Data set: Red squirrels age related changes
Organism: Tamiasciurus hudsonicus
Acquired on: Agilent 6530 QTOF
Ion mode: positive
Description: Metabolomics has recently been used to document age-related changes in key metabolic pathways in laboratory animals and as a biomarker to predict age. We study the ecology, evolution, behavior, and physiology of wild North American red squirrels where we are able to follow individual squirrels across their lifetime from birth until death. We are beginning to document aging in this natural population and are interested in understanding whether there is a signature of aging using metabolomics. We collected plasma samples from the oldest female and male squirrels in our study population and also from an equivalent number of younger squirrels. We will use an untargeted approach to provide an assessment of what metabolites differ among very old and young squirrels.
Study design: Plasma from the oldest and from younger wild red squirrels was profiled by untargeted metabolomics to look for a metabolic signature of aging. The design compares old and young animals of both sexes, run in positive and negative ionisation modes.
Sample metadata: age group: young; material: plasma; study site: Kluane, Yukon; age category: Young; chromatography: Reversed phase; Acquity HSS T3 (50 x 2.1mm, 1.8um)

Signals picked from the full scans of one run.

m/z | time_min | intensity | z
712.433 | 22.56 | 7.4e3 | -
654.428 | 22.56 | 7.1e3 | -
302.650 | 22.56 | 5.8e3 | -
842.496 | 22.56 | 5.0e3 | 1
608.554 | 22.56 | 3.7e3 | -
909.527 | 22.56 | 3.1e3 | -
303.649 | 22.56 | 2.8e3 | -
930.542 | 22.56 | 2.6e3 | -
630.374 | 22.56 | 2.6e3 | -
666.432 | 22.57 | 1.8e4 | 1
688.419 | 22.57 | 1.6e4 | 1
734.446 | 22.57 | 1.2e4 | 1
99.969 | 22.57 | 1.0e4 | -
648.417 | 22.57 | 9.8e3 | -
140.995 | 22.57 | 9.0e3 | -
788.468 | 22.57 | 8.3e3 | 1
764.462 | 22.57 | 7.1e3 | 1
901.526 | 22.57 | 6.9e3 | -
758.453 | 22.57 | 6.7e3 | 1
738.438 | 22.57 | 6.7e3 | 1
670.400 | 22.57 | 6.3e3 | 1
916.527 | 22.57 | 5.2e3 | 1
780.453 | 22.57 | 5.1e3 | 1
896.546 | 22.57 | 4.9e3 | 1
806.494 | 22.57 | 4.9e3 | -
778.466 | 22.57 | 4.4e3 | -
726.430 | 22.57 | 4.3e3 | 1
101.965 | 22.57 | 4.1e3 | -
942.537 | 22.57 | 3.4e3 | -
922.526 | 22.57 | 3.2e3 | 1
917.523 | 22.57 | 3.1e3 | -
796.473 | 22.57 | 3.0e3 | -
836.498 | 22.57 | 2.8e3 | -
685.407 | 22.57 | 2.8e3 | -
283.263 | 22.57 | 2.7e3 | -
950.541 | 22.57 | 2.7e3 | 1
668.392 | 22.58 | 1.8e4 | 1
748.444 | 22.58 | 1.7e4 | 1
335.151 | 22.58 | 1.5e4 | -
768.446 | 22.58 | 1.5e4 | 1
